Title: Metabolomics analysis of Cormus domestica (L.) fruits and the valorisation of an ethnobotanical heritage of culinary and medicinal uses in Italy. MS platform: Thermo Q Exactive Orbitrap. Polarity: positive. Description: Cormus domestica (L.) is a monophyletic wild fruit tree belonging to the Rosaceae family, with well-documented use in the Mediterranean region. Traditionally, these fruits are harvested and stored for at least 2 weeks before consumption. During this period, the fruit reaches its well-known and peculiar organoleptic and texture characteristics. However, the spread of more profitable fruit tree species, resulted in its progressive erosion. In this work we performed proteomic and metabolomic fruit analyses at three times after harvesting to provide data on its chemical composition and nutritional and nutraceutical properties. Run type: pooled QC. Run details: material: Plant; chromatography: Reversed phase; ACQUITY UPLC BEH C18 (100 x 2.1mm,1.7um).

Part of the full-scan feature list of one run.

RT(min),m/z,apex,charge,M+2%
9.98,79.269,2.9e6,-,-
9.98,773.443,2.5e6,1,-
9.98,84.162,1.9e6,-,-
9.98,84.161,1.8e6,-,-
9.98,78.720,1.5e6,-,-
9.98,465.241,1.4e6,-,-
9.98,78.719,1.4e6,-,-
9.98,79.382,1.3e6,-,-
9.98,421.216,1.3e6,-,-
9.98,781.431,1.3e6,-,-
9.98,867.566,1.2e6,1,-
9.98,378.224,1.1e6,-,-
9.98,89.054,1.0e6,-,-
9.98,429.300,1.0e7,2,-
9.98,451.313,9.2e6,2,-
9.98,473.326,6.8e6,2,-
9.98,407.287,6.4e6,2,-
9.98,884.593,6.0e6,1,11
9.98,445.278,5.2e6,2,-
9.98,464.813,4.1e6,2,-
9.98,442.800,3.0e6,2,-
9.98,483.380,1.8e6,-,-
9.98,495.841,1.8e6,-,-
9.98,486.826,1.8e6,2,-
9.98,293.208,1.3e6,-,-
9.98,455.351,1.3e6,-,-
9.98,83.612,1.0e6,-,-
9.99,497.817,9.0e6,2,-
9.99,889.548,7.6e6,1,17
9.99,467.291,4.9e6,2,-
9.99,933.574,2.9e6,1,23
9.99,489.304,2.7e6,2,-
9.99,431.247,2.2e6,2,-
9.99,928.619,1.8e6,1,-
9.99,424.223,1.4e6,2,-
9.99,490.262,1.2e6,2,-
9.99,817.470,1.1e6,1,-
9.99,522.308,4.9e6,2,-
9.99,519.830,4.1e6,2,-
9.99,541.843,1.9e6,-,-
9.99,446.236,1.7e6,2,-
9.99,544.321,1.6e6,2,-
9.99,468.250,1.5e6,2,-
9.99,453.260,1.4e6,-,-
9.99,977.600,1.1e6,-,-
10.00,402.357,5.9e6,1,-
10.00,280.263,1.9e6,-,-
10.00,298.274,1.2e6,-,-
10.00,320.256,4.2e6,1,-
10.01,405.261,6.0e6,1,-
10.01,467.349,1.0e6,-,-
10.01,481.365,1.0e6,-,-
10.01,322.271,2.3e6,-,-
10.01,249.182,1.6e6,-,-
10.01,373.162,1.3e6,-,-
10.02,319.224,2.5e6,1,-
10.02,297.241,1.6e6,-,-
10.02,473.362,1.3e6,1,-
10.02,141.958,1.2e6,-,-
10.03,331.260,1.1e6,-,-
10.05,228.232,3.0e6,1,-
10.05,250.214,1.6e6,-,-
10.05,283.224,1.2e6,-,-
10.06,274.214,1.8e6,1,-
10.06,252.232,1.1e6,-,-
10.07,391.318,4.8e6,1,-
10.07,162.991,1.2e6,-,-
10.08,307.224,1.8e6,1,-
10.08,353.266,3.4e6,1,-
10.09,307.260,2.0e6,1,-
10.09,262.214,1.9e6,-,-
10.09,240.232,1.7e6,1,-
10.09,483.380,5.3e6,1,7
10.11,473.362,4.8e6,1,-
10.11,311.294,4.3e6,1,-
10.11,419.313,2.7e6,1,-
10.11,321.240,5.7e6,1,-
10.11,313.273,2.0e6,1,-
10.11,299.258,1.5e6,1,-
10.12,293.208,1.5e6,1,-
10.12,149.023,1.4e6,-,-
10.12,395.276,1.2e6,1,-
10.13,675.470,4.5e6,1,10
10.13,228.232,3.1e6,1,-
10.14,250.214,2.4e6,-,-
10.14,162.991,1.3e6,-,-
10.14,389.302,1.4e6,1,-
10.14,401.302,1.1e6,-,-
10.15,391.245,2.0e6,1,-
10.15,283.224,1.1e6,-,-
10.16,331.224,4.7e6,1,-
10.16,701.371,2.0e6,1,-
10.16,309.241,1.9e6,1,-
10.16,305.211,1.4e6,-,-
10.16,309.276,1.3e6,-,-
10.16,473.362,5.3e6,1,6
10.16,437.341,3.4e6,1,-
10.16,409.346,1.9e6,1,-
10.16,140.068,1.3e6,-,-
10.16,207.174,1.2e6,-,-
